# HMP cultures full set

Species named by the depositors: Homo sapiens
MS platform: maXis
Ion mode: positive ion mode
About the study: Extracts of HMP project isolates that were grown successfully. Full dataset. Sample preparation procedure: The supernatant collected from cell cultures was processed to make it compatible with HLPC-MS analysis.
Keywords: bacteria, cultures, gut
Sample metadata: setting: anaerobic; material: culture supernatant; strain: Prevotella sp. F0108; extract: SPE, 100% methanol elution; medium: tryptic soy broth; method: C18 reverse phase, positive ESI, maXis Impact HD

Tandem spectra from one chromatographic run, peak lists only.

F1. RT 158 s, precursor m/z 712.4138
<peak_mz>110.0724 112.0881 120.0802 141.1013 152.0827 152.1117 153.1011 155.0798 180.0767 181.0964 195.1231 198.1251 223.1182 224.1204 229.1541 230.1557 245.1255 292.1766 439.2412 440.2461 599.3306 712.4132</peak_mz>
<height>3 3 5 4 6 4 8 3 5 6 4 3 12 4 8 3 3 3 6 5 8 100</height>

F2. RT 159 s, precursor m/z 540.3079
<peak_mz>86.0944 120.0631 126.0542 153.1050 155.1170 167.1160 173.1279 183.1471 195.1120 198.1210 200.1380 201.1182 211.1420 215.1391 308.1986 312.2303 324.6790 391.2290 409.2484 417.7445 427.2555 431.2443</peak_mz>
<height>27 15 12 12 21 18 26 25 16 12 73 15 19 100 20 12 19 17 15 42 44 13</height>

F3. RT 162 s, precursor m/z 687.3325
<peak_mz>86.0960 120.0791 167.0797 184.1075 185.0910 189.0875 207.1133 212.1002 213.1206 217.0829 229.1551 230.1591 288.1177 309.1424 343.1954 419.1939 440.2506 441.2477 534.2202 571.2698 601.2649 678.8213</peak_mz>
<height>6 9 13 7 7 11 15 23 7 28 100 12 21 15 8 6 40 9 12 6 5 6</height>

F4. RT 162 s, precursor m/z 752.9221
<peak_mz>167.1165 169.1345 174.1288 183.1481 211.1447 213.1210 215.1391 226.1181 227.1223 229.1519 316.1894 326.2041 340.1606 343.1853 409.2454 426.2307 428.2162 453.2326 540.2726 653.3563 654.3632 749.3405</peak_mz>
<height>17 19 15 35 27 15 100 42 16 46 20 22 49 17 19 15 17 16 15 69 22 23</height>

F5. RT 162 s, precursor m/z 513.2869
<peak_mz>84.0436 86.0956 101.0699 120.0804 126.0533 171.1481 172.1507 195.1122 199.1436 217.1329 227.1019 245.1131 246.1159 292.1653 342.1801 455.2650 472.2924</peak_mz>
<height>5 3 4 8 4 25 3 4 16 8 4 100 11 6 7 11 4</height>

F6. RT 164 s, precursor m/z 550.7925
<peak_mz>120.0797 127.0852 133.0605 136.0757 137.0767 155.0818 183.1512 213.0873 217.1337 230.1128 231.1144 235.1429 245.1284 263.1358 337.2177 360.1929 365.2163 366.2199 399.1988</peak_mz>
<height>6 4 4 24 4 18 4 13 11 100 11 16 5 7 9 4 17 3 4</height>

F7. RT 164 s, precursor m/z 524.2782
<peak_mz>169.1325 171.1486 199.1447 227.1006 229.1507 244.1673 376.6823 377.1914 425.2090 425.7108 426.2122 480.2568</peak_mz>
<height>4 32 14 4 5 3 11 4 100 40 8 6</height>

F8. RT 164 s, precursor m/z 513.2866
<peak_mz>84.0445 120.0805 126.0547 171.1485 172.1520 195.1132 199.1435 209.0904 217.1323 227.1014 245.1127 246.1147 318.1804 342.1787 455.2632</peak_mz>
<height>5 12 4 32 3 4 21 4 6 5 100 11 4 8 11</height>

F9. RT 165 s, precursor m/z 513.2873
<peak_mz>86.0936 98.0599 112.0749 120.0806 126.0533 148.0630 167.1178 171.1474 195.1115 199.1419 200.1451 213.1227 217.1331 227.0994 245.0762 245.1127 246.1185 292.1653 342.1843 455.2640 473.3004 486.2639</peak_mz>
<height>7 6 8 30 6 6 18 41 9 20 7 6 13 11 6 100 20 7 12 12 9 10</height>

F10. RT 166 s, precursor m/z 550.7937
<peak_mz>120.0758 136.0742 155.0803 183.1463 195.1108 211.1432 213.0848 217.1322 218.1343 229.1574 230.0810 230.1132 231.0973 235.1425 245.1139 263.1383 337.2198 360.1955 365.2121 366.2279 399.1927 452.6958</peak_mz>
<height>11 23 20 17 9 10 14 30 10 21 14 100 14 26 9 12 20 10 21 10 14 10</height>

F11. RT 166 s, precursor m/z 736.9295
<peak_mz>86.0976 120.0829 126.0525 130.0632 136.0765 169.1211 183.1128 195.0770 212.1369 213.1221 215.1328 217.1437 229.1567 230.1188 251.1496 261.1304 263.1340 360.1841 511.2241 551.2257 620.3502 735.3984</peak_mz>
<height>13 9 15 9 12 11 11 8 7 100 9 7 13 14 12 11 7 12 8 9 9 12</height>

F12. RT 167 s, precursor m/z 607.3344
<peak_mz>86.0927 116.0681 120.0787 127.0859 136.0742 155.0790 183.1513 185.1641 213.0837 213.1203 213.1604 215.1355 217.1339 229.1534 230.1125 230.1592 231.1153 245.1238 261.1145 365.2137 376.2180 377.2240</peak_mz>
<height>7 6 5 5 15 9 10 10 5 10 16 4 9 5 100 4 7 5 5 7 6 6</height>

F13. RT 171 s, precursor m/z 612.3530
<peak_mz>84.0441 102.0565 148.0610 169.1345 171.1483 174.0678 195.1099 197.1283 199.1429 215.1402 227.1014 229.1460 245.1152 255.1115 259.1524 260.1592 287.1517 344.1787 353.1647 464.2914 531.2351 584.3239</peak_mz>
<height>18 19 15 17 22 100 19 20 68 20 14 23 65 20 22 25 75 41 15 18 19 29</height>

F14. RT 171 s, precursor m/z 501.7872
<peak_mz>86.0947 106.0550 120.0790 155.0656 155.0810 185.1633 186.1681 197.1258 198.0719 209.0157 213.1607 228.0974 229.1535 332.0680 342.8904 364.2504 383.2225 399.1984 400.2087 417.1811 477.2202 487.1428</peak_mz>
<height>65 16 57 23 29 17 22 21 17 15 56 19 100 15 15 24 27 17 15 17 15 16</height>

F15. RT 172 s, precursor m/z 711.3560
<peak_mz>155.0821 195.1144 213.1244 226.1173 229.1574 295.1782 298.1673 323.1680 329.1858 331.1561 332.1703 385.6908 396.1931 428.2131 434.2271 491.2205 498.2484 531.2220 617.3246 671.2853 673.3312 698.4006</peak_mz>
<height>18 22 23 22 31 20 18 41 22 27 22 24 19 100 20 22 18 18 23 18 42 40</height>

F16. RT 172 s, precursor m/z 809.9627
<peak_mz>183.1487 195.1115 197.1277 200.1381 263.1387 308.1951 360.1921 361.1938 362.1942 459.2495 638.3560</peak_mz>
<height>4 3 4 6 18 4 100 21 4 5 5</height>

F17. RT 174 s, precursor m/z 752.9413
<peak_mz>86.0978 129.1013 169.1296 183.1473 195.1133 197.1289 230.1111 233.1212 234.1359 263.1405 264.1438 297.0671 360.1878 361.2014 376.1823 412.2344 455.2647 484.7588 523.8152 524.3087 620.3369 751.3885</peak_mz>
<height>12 12 8 12 14 9 8 8 10 38 12 8 100 15 7 7 8 7 13 10 7 8</height>

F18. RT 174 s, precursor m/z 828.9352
<peak_mz>138.0486 170.0686 200.1413 215.1339 226.1096 246.0424 360.1885 370.1485 417.1786 443.2250 478.2653 491.2926 499.7593 589.3535 695.8431 700.6608 715.3569 715.8796 726.4568 786.3311 792.3792 828.9332</peak_mz>
<height>30 30 30 27 26 36 35 25 26 29 40 27 25 29 26 25 58 65 27 31 32 100</height>

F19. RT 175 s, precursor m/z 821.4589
<peak_mz>120.0796 126.0516 183.1630 200.1383 211.1476 228.1338 230.1147 263.1361 311.9936 360.1905 361.1931 409.2403 463.2558 574.3345 586.3318 687.3234 707.3912 707.8935 708.3891 708.8981 786.3200 800.3918</peak_mz>
<height>17 17 13 52 16 14 27 29 13 100 14 13 13 15 16 13 69 68 15 14 16 14</height>

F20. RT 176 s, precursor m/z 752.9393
<peak_mz>86.0979 171.1065 183.1474 195.1113 206.0651 211.1412 215.1426 233.1299 244.1269 263.1370 280.1696 326.0867 360.1885 361.1957 365.2176 366.2226 421.2488 440.2361 493.2744 658.0840 728.9410 750.3390</peak_mz>
<height>12 13 28 17 14 18 12 12 11 51 16 11 100 13 14 13 11 13 14 12 12 15</height>

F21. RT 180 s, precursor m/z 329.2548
<peak_mz>74.9290 85.1039 112.0802 115.0830 128.9526 142.0285 168.9060 175.0472 180.9944 188.0054 193.0397 196.0824 217.0738 223.0159 265.9428 281.1155 287.1093 293.1165 296.1183 305.1277 307.1315 329.2502</peak_mz>
<height>10 9 9 14 9 14 11 12 9 7 9 9 9 11 11 16 9 12 9 13 9 100</height>

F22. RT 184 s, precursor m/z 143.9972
<peak_mz>79.0175 84.9602 85.0412 88.0236 91.0256 97.0277 100.0318 103.9139 104.0064 110.0356 111.0385 115.0576 120.0220 122.0175 125.0805 143.9955</peak_mz>
<height>47 30 9 100 9 17 11 9 18 9 10 10 7 9 7 9</height>

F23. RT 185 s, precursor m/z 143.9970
<peak_mz>79.0182 84.9593 88.0225 97.0285 100.0281 102.9626 104.0013 106.0362 106.0936 109.0387 111.0405 120.0230 122.0197 143.9968</peak_mz>
<height>14 27 100 33 13 4 10 9 9 11 14 6 29 9</height>

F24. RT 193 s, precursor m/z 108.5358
<peak_mz>86.0052 87.0036 96.0077</peak_mz>
<height>8 100 52</height>

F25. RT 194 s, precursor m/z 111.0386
<peak_mz>77.9993 79.0201 83.0469 87.0038 88.0217 90.0184 94.0244 96.0080 97.0258 99.0122 105.0098</peak_mz>
<height>11 27 5 100 15 11 13 35 37 45 12</height>

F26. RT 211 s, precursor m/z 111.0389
<peak_mz>79.0210 87.0048 88.0211 91.0277 96.0094 96.9092 96.9426 97.0271 98.0048 99.0101 99.9503 105.0130 106.0324 107.9477 108.9579</peak_mz>
<height>47 49 48 7 100 6 5 8 7 4 6 23 5 5 5</height>

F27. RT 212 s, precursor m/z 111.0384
<peak_mz>79.0150 82.9959 86.9853 87.0030 88.0224 90.9905 96.0087 97.0081 97.0273 98.0180 98.9906 99.0049 106.0314 109.0319</peak_mz>
<height>10 8 6 43 44 8 100 14 37 5 8 7 6 6</height>

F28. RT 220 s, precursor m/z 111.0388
<peak_mz>79.0153 80.0425 87.0038 88.0226 95.9948 96.0084 97.0279 99.0140 99.9466 105.0146</peak_mz>
<height>16 6 100 46 7 30 27 16 6 7</height>

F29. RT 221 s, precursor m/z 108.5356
<peak_mz>86.0056 87.0043 95.0127 96.0096 104.0177</peak_mz>
<height>32 100 16 78 18</height>

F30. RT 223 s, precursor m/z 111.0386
<peak_mz>87.0029 88.0226 88.0406 90.0084 90.9435 96.0091 97.0078 97.0276 99.0112 105.0150 108.9576</peak_mz>
<height>100 25 4 10 11 72 13 49 21 16 8</height>

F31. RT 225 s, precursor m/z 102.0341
<peak_mz>79.0193 88.0231 97.0257</peak_mz>
<height>30 100 41</height>

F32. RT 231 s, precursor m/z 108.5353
<peak_mz>77.9993 87.0048 90.9033 96.0073 96.1050 96.1322 97.0296 105.0100</peak_mz>
<height>18 100 13 57 11 8 22 11</height>

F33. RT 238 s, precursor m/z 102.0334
<peak_mz>79.0163 88.0218 97.0272</peak_mz>
<height>50 100 50</height>

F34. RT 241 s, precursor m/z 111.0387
<peak_mz>79.0189 87.0023 87.0866 87.8949 88.0238 95.9121 96.0095 96.0431 96.0599 97.0277 99.0134 100.0315 108.0203</peak_mz>
<height>10 100 12 8 49 4 83 9 5 33 20 10 9</height>

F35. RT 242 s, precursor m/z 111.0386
<peak_mz>78.0022 79.0203 87.0032 88.0064 88.0223 91.0282 95.9482 96.0083 96.1233 97.0279 99.0145 106.0090</peak_mz>
<height>16 29 100 8 51 14 8 74 5 70 16 8</height>

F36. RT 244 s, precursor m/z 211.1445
<peak_mz>84.9582 86.0985 90.9031 98.0593 114.0918 125.9936 129.9498 137.0934 142.9912 143.9929 149.9514 168.0293 171.1138 179.0460 183.1489 187.9673 188.0754 188.9659 192.8483 204.9730 211.1414</peak_mz>
<height>13 5 13 10 13 5 8 6 4 6 8 6 7 4 13 7 6 4 5 6 100</height>

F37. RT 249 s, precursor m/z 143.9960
<peak_mz>79.0174 84.9581 85.0366 88.0219 97.0282 97.1050 100.0325 111.0376 118.0556 120.0434 122.0223 137.9951</peak_mz>
<height>9 12 5 100 35 4 10 21 4 9 5 5</height>

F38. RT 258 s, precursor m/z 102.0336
<peak_mz>79.0180 81.0145 88.0218 97.0270</peak_mz>
<height>63 7 100 62</height>

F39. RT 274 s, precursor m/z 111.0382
<peak_mz>77.9969 79.0170 82.9957 87.0046 88.0017 88.0235 93.9007 96.0099 97.0285 97.9535 99.0110 100.0155 105.0140 106.0146 106.0377 108.9806 109.0338</peak_mz>
<height>15 8 10 81 6 41 5 100 26 4 16 10 10 7 11 3 10</height>

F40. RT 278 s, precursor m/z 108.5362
<peak_mz>87.0040 89.5068 96.0068 98.5109 105.0123</peak_mz>
<height>49 14 45 100 26</height>

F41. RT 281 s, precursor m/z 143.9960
<peak_mz>79.0173 84.9608 87.9993 88.0218 90.0192 97.0271 102.0372 102.9674 107.9006 109.0360 111.0356 121.9653 125.9866</peak_mz>
<height>79 7 11 100 11 74 9 6 7 9 8 8 5</height>

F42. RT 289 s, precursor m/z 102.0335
<peak_mz>77.0171 79.0164 87.9732 88.0223 88.1232 89.0250 97.0277 100.0323</peak_mz>
<height>8 25 6 100 4 5 74 7</height>

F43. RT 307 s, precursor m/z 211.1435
<peak_mz>84.9600 87.1018 98.0173 114.0882 122.0800 125.9825 129.0988 147.9943 153.0154 154.0728 156.0689 162.0053 165.9915 170.9572 171.0146 187.0200 187.9674 190.0063 193.9397 205.0373 206.0272 211.1455</peak_mz>
<height>31 9 9 10 7 9 8 8 8 8 7 15 12 7 7 9 8 7 8 9 7 100</height>

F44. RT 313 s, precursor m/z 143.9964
<peak_mz>79.0167 84.9596 88.0229 88.0503 88.0630 97.0278 100.0327 101.0951 102.0338 102.9716 106.0298 109.0360 110.0279 111.0389 119.9689 121.9603 131.9578</peak_mz>
<height>24 20 100 5 5 41 18 5 28 5 4 18 6 25 4 4 6</height>

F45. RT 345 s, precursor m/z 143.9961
<peak_mz>79.0173 84.9592 85.0350 88.0233 90.0193 91.0295 97.0276 100.0320 102.0334 104.0154 109.0345 111.0375 112.0380 120.0417 121.9698 127.0757</peak_mz>
<height>36 5 4 100 4 10 61 24 4 3 3 28 4 6 4 3</height>

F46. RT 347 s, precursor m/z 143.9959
<peak_mz>79.0007 79.0198 84.9580 88.0238 91.0254 97.0266 98.0257 99.9721 100.0324 102.0323 104.0464 111.0377 120.0460 121.9570 122.0206 131.9591</peak_mz>
<height>4 28 9 100 12 23 7 6 11 9 4 28 7 5 5 4</height>

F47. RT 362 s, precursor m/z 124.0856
<peak_mz>79.0169 83.0546 84.9584 88.0219 90.0196 93.0229 97.0304 98.0240 100.0317 106.0411 109.0370 112.0929 120.9823 124.0865</peak_mz>
<height>18 5 8 26 8 9 8 9 32 8 9 5 6 100</height>

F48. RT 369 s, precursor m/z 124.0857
<peak_mz>83.0583 88.0219 90.0194 109.0387 124.0871</peak_mz>
<height>6 12 14 6 100</height>

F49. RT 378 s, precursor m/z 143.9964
<peak_mz>79.0179 84.9578 88.0220 88.0466 97.0273 100.0316 111.0460 119.9768</peak_mz>
<height>25 10 100 6 10 12 13 7</height>

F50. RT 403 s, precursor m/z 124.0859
<peak_mz>83.0607 88.0246 91.0260 97.0274 109.0306 124.0850</peak_mz>
<height>4 19 5 7 9 100</height>

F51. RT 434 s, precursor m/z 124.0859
<peak_mz>83.0569 124.0851</peak_mz>
<height>6 100</height>

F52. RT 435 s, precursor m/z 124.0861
<peak_mz>123.0649 123.0911 124.0867</peak_mz>
<height>6 14 100</height>

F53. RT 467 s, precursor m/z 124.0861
<peak_mz>83.0628 124.0872</peak_mz>
<height>4 100</height>

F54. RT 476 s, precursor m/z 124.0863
<peak_mz>83.0614 124.0863</peak_mz>
<height>8 100</height>

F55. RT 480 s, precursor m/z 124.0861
<peak_mz>123.0924 124.0874</peak_mz>
<height>24 100</height>

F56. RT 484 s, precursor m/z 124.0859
<peak_mz>83.0589 84.0435 107.0604 124.0838</peak_mz>
<height>6 7 5 100</height>

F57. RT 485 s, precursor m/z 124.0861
<peak_mz>123.0548 123.0900 124.0636 124.0865</peak_mz>
<height>2 19 5 100</height>

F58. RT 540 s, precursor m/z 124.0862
<peak_mz>123.0554 123.0908 124.0854</peak_mz>
<height>2 16 100</height>

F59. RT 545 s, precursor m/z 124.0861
<peak_mz>83.0543 84.0468 124.0850</peak_mz>
<height>5 2 100</height>

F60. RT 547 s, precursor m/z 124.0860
<peak_mz>83.0603 124.0866</peak_mz>
<height>5 100</height>
